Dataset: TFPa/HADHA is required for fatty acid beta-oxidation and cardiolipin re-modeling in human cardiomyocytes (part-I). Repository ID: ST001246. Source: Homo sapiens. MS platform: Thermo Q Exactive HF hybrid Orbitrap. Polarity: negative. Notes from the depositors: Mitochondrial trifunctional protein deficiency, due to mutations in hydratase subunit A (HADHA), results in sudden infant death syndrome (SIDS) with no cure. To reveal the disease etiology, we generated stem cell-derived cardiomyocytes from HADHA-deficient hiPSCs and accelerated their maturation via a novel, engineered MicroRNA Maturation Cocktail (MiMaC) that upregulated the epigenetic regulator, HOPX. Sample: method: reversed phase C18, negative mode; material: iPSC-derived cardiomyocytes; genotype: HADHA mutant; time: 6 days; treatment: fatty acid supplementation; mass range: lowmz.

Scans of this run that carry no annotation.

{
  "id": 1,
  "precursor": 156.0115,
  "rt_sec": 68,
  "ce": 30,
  "peak_list": [[78.9719,1],[79.9799,1],[92.0493,35],[129.0446,2],[156.0116,100]]
}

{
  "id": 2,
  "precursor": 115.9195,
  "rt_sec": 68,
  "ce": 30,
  "peak_list": [[89.0131,71],[99.9246,17],[115.9195,100]]
}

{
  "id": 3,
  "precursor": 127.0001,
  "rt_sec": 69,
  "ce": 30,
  "peak_list": [[82.9449,100],[86.3280,77],[93.0533,77]]
}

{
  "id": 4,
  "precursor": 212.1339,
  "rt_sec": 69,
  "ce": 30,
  "peak_list": [[92.0493,29],[134.0268,5],[136.0427,24],[141.0004,31],[146.0965,44],[148.1122,100],[156.0116,21]]
}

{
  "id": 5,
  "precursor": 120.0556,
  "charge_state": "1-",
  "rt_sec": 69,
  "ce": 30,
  "peak_list": [[73.2255,7],[77.1809,5],[86.4749,6],[120.0556,100]]
}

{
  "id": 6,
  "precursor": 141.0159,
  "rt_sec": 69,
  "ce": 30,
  "peak_list": [[114.0081,41],[119.0799,25],[137.1146,23],[141.0191,100]]
}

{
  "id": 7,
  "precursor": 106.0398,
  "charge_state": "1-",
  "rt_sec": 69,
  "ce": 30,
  "peak_list": [[77.6196,3],[97.9381,3],[106.0399,100]]
}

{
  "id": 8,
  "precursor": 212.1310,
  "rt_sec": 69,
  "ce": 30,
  "peak_list": [[92.0493,28],[136.0426,21],[141.0005,29],[146.0966,43],[148.1122,100],[156.0114,18]]
}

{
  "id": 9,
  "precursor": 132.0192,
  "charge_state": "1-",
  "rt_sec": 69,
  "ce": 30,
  "peak_list": [[76.9600,24],[77.0131,100],[91.0290,52]]
}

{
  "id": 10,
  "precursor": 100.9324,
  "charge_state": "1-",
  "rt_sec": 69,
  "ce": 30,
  "peak_list": [[99.9246,80],[100.9323,100],[100.9664,2]]
}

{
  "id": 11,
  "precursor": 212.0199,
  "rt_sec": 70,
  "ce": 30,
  "peak_list": [[92.0493,29],[136.0427,22],[141.0005,31],[146.0965,46],[148.1122,100],[156.0117,18]]
}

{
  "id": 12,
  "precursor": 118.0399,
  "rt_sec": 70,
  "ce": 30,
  "peak_list": [[91.0290,39],[100.9248,44],[118.0399,100]]
}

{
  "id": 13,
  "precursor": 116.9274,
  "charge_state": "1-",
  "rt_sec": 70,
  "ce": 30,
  "peak_list": [[90.0084,2],[99.9246,23],[116.9272,100]]
}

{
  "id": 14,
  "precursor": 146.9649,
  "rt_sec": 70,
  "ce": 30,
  "peak_list": [[78.4434,90],[86.3076,100]]
}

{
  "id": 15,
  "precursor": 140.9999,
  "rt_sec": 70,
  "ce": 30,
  "peak_list": [[81.4356,100],[88.0414,97],[88.5081,99],[135.3733,92]]
}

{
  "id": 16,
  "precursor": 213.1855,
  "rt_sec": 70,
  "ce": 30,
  "peak_list": [[92.0494,15],[93.0526,19],[136.0424,12],[137.0466,9],[141.0004,13],[142.0041,15],[147.1000,45],[148.1124,8],[149.1157,100],[156.0113,7],[157.0154,10],[213.1851,32]]
}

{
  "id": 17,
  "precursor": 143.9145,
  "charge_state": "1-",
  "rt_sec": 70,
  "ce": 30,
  "peak_list": [[79.8856,2],[91.0275,2],[99.9246,100],[105.0848,2],[143.9146,15]]
}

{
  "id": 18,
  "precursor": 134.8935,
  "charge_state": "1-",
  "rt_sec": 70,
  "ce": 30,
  "peak_list": [[108.4822,1],[134.8936,100]]
}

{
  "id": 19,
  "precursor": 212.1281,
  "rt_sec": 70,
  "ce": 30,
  "peak_list": [[92.0493,28],[134.0271,6],[136.0428,22],[141.0004,30],[146.0966,44],[148.1122,100],[156.0114,21]]
}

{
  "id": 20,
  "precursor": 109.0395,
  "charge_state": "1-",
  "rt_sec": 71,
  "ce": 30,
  "peak_list": [[82.0285,23],[92.0686,10],[96.0752,10],[109.0395,100]]
}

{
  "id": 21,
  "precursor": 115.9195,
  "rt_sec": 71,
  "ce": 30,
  "peak_list": [[76.2496,9],[80.4070,11],[89.0135,65],[115.9194,100]]
}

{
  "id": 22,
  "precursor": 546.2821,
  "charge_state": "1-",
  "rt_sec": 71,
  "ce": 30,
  "peak_list": [[140.0106,3],[196.0373,12],[214.0483,2],[267.2003,2],[267.2332,100],[464.2782,44]]
}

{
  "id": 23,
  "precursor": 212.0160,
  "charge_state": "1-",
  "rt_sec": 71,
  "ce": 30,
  "peak_list": [[92.0493,28],[134.0270,6],[136.0426,19],[141.0004,29],[146.0966,38],[148.1122,100],[156.0115,19],[212.0136,6]]
}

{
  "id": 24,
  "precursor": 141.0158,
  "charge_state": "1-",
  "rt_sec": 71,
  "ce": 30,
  "peak_list": [[90.5043,20],[114.0082,24],[141.0192,100]]
}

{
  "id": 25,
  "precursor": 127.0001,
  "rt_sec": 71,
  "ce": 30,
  "peak_list": [[74.0740,92],[87.5719,90],[121.3168,100]]
}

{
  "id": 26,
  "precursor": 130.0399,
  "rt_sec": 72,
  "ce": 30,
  "peak_list": [[89.0132,45],[89.4680,11],[94.0032,11],[124.7979,13],[130.0401,100]]
}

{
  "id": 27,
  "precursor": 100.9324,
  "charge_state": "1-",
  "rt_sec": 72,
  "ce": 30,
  "peak_list": [[99.9246,73],[100.9245,13],[100.9323,100],[100.9668,2]]
}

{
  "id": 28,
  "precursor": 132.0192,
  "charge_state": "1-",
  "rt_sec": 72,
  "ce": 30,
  "peak_list": [[77.0132,100],[85.0103,24],[91.0291,99]]
}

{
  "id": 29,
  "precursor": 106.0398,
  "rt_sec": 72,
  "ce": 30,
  "peak_list": [[76.7589,2],[80.8018,2],[82.6345,2],[106.0399,100]]
}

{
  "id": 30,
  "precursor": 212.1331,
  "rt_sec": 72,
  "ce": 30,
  "peak_list": [[92.0493,30],[134.0270,5],[136.0427,25],[141.0004,31],[146.0965,48],[148.1122,100],[156.0116,22]]
}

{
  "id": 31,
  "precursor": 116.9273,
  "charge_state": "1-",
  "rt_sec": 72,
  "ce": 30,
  "peak_list": [[90.0085,2],[99.9246,22],[116.9272,100]]
}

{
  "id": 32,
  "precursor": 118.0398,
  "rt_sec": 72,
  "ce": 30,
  "peak_list": [[91.0288,57],[100.9244,51],[111.0573,9],[116.1482,9],[118.0397,100]]
}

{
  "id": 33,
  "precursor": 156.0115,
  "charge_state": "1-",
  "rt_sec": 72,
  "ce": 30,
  "peak_list": [[78.9718,1],[79.9799,2],[92.0494,38],[100.0688,1],[101.0135,1],[129.0447,2],[156.0115,100]]
}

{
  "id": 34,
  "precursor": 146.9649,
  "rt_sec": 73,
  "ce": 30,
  "peak_list": [[71.1408,73],[81.8119,83],[112.3036,85],[122.8461,100]]
}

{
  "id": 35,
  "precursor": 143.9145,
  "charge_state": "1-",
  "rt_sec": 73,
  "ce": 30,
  "peak_list": [[76.8853,2],[81.9694,2],[99.9246,100],[143.9150,13]]
}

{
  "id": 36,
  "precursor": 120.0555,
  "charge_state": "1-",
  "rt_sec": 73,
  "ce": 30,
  "peak_list": [[99.9258,7],[120.0555,100]]
}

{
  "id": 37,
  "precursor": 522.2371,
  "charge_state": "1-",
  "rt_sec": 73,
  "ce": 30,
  "peak_list": [[196.0376,9],[267.1996,2],[267.2332,100],[464.2789,44],[522.2369,20]]
}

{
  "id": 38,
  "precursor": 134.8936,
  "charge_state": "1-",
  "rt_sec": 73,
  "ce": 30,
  "peak_list": [[99.9246,2],[134.8936,100]]
}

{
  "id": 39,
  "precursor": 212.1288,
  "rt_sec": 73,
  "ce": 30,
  "peak_list": [[92.0494,30],[134.0270,6],[136.0427,28],[141.0004,31],[146.0965,50],[148.1122,100],[156.0114,20]]
}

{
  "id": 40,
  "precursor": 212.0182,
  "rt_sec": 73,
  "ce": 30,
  "peak_list": [[92.0493,26],[134.0268,6],[136.0425,21],[141.0004,29],[146.0964,43],[148.1122,100],[156.0115,17]]
}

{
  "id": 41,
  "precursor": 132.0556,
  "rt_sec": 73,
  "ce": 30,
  "peak_list": [[77.0133,44],[91.0290,40],[132.0560,100]]
}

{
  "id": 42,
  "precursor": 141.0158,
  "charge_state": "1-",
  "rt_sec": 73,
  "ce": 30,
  "peak_list": [[111.9977,21],[141.0198,100]]
}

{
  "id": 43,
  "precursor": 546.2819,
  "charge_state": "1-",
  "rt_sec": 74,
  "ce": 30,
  "peak_list": [[78.9576,2],[140.0110,2],[196.0378,16],[267.2331,100],[464.2788,49]]
}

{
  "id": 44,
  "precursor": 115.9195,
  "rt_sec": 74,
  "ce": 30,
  "peak_list": [[89.0135,81],[99.9245,26],[115.9194,100]]
}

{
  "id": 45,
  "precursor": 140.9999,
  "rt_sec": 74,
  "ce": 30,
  "peak_list": [[141.0192,100],[141.0453,33]]
}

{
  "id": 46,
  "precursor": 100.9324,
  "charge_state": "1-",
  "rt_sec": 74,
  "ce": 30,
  "peak_list": [[99.9246,78],[100.9323,100],[100.9665,3],[101.0596,2]]
}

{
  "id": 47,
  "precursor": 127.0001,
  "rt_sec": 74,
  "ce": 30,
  "peak_list": [[72.3436,97],[84.0926,100]]
}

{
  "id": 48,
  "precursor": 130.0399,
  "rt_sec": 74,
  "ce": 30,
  "peak_list": [[89.0132,18],[94.9656,8],[130.0399,100]]
}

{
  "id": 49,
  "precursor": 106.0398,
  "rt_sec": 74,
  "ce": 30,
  "peak_list": [[79.0296,3],[87.9372,3],[106.0399,100]]
}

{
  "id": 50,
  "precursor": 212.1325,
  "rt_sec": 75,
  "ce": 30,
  "peak_list": [[92.0493,29],[136.0427,22],[141.0005,29],[146.0966,45],[148.1122,100],[156.0116,21]]
}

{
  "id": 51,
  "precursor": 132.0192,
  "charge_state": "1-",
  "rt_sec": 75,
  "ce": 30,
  "peak_list": [[77.0133,97],[91.0292,100]]
}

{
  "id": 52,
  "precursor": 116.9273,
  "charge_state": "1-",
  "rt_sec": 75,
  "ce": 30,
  "peak_list": [[90.0085,2],[99.9246,22],[116.9272,100]]
}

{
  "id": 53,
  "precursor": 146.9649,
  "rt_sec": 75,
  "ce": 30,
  "peak_list": [[84.7551,90],[121.9725,100],[125.0694,92]]
}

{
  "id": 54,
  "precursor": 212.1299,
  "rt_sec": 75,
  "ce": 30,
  "peak_list": [[92.0493,29],[134.0270,6],[136.0428,21],[141.0005,29],[146.0966,46],[148.1122,100],[156.0117,21]]
}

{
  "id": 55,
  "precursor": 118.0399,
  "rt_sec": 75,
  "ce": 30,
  "peak_list": [[91.0289,46],[100.9248,34],[118.0400,100]]
}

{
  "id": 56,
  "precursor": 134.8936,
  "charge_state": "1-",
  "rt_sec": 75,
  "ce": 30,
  "peak_list": [[72.8302,2],[78.8207,1],[134.8936,100]]
}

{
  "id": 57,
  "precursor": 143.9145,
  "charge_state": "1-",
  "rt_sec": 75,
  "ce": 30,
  "peak_list": [[99.9246,100],[127.0125,3],[143.9150,6]]
}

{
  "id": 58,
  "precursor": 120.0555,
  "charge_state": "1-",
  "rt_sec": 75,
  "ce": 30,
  "peak_list": [[72.4718,4],[73.6865,5],[83.1227,5],[99.0034,5],[120.0555,100]]
}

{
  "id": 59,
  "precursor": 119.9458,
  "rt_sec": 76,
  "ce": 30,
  "peak_list": [[82.6640,100],[102.9223,88],[109.4586,89]]
}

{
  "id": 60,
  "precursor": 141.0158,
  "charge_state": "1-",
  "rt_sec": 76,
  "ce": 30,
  "peak_list": [[75.4100,69],[101.7171,100],[103.5710,84],[103.6484,70]]
}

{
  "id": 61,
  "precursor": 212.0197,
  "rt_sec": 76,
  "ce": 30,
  "peak_list": [[92.0493,29],[134.0270,7],[136.0429,23],[141.0005,33],[146.0965,43],[148.1121,100],[156.0115,22]]
}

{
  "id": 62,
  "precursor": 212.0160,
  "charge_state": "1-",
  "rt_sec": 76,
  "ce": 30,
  "peak_list": [[92.0492,27],[134.0270,6],[136.0426,20],[141.0005,30],[146.0964,46],[148.1122,100],[156.0117,17],[212.0148,7]]
}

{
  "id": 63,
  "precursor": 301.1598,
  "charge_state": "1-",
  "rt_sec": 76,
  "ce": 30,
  "peak_list": [[75.2888,1],[119.5209,1],[126.9997,1],[135.5580,1],[136.5224,1],[142.4480,1],[174.2397,1],[220.7367,2],[286.1367,28],[301.1601,100]]
}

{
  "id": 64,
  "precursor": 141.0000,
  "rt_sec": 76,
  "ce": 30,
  "peak_list": [[77.9413,100],[115.6497,95],[132.3440,98]]
}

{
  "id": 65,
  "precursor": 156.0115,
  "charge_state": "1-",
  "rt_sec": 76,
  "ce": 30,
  "peak_list": [[73.9823,1],[78.9719,1],[79.9800,1],[92.0493,41],[129.0448,2],[156.0114,100]]
}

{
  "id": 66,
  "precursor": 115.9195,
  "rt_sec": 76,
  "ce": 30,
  "peak_list": [[82.1147,11],[89.0133,68],[109.1077,9],[115.9199,100]]
}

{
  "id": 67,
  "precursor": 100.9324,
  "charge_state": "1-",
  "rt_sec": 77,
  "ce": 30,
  "peak_list": [[81.9231,1],[100.9323,100]]
}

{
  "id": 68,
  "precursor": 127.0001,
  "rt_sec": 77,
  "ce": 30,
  "peak_list": [[103.7777,100],[120.0633,90]]
}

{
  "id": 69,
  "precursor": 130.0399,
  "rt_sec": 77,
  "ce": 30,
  "peak_list": [[89.0134,48],[106.8834,13],[130.0398,100]]
}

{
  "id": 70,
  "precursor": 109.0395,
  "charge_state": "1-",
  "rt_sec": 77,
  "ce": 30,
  "peak_list": [[82.0286,42],[109.0393,100]]
}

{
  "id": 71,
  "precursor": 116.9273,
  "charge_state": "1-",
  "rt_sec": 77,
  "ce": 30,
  "peak_list": [[90.0083,2],[99.9246,20],[116.9272,100]]
}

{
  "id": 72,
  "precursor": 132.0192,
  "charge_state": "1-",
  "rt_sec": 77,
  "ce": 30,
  "peak_list": [[70.1984,21],[71.1918,22],[77.0132,100],[80.2293,20],[88.3384,21],[91.0291,44],[95.2830,26]]
}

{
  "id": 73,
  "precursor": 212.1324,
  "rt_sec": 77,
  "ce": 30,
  "peak_list": [[92.0493,30],[134.0271,6],[136.0428,21],[141.0005,32],[146.0965,46],[148.1122,100],[156.0115,23]]
}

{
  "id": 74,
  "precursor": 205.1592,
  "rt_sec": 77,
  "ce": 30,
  "peak_list": [[162.8923,1],[205.1593,100]]
}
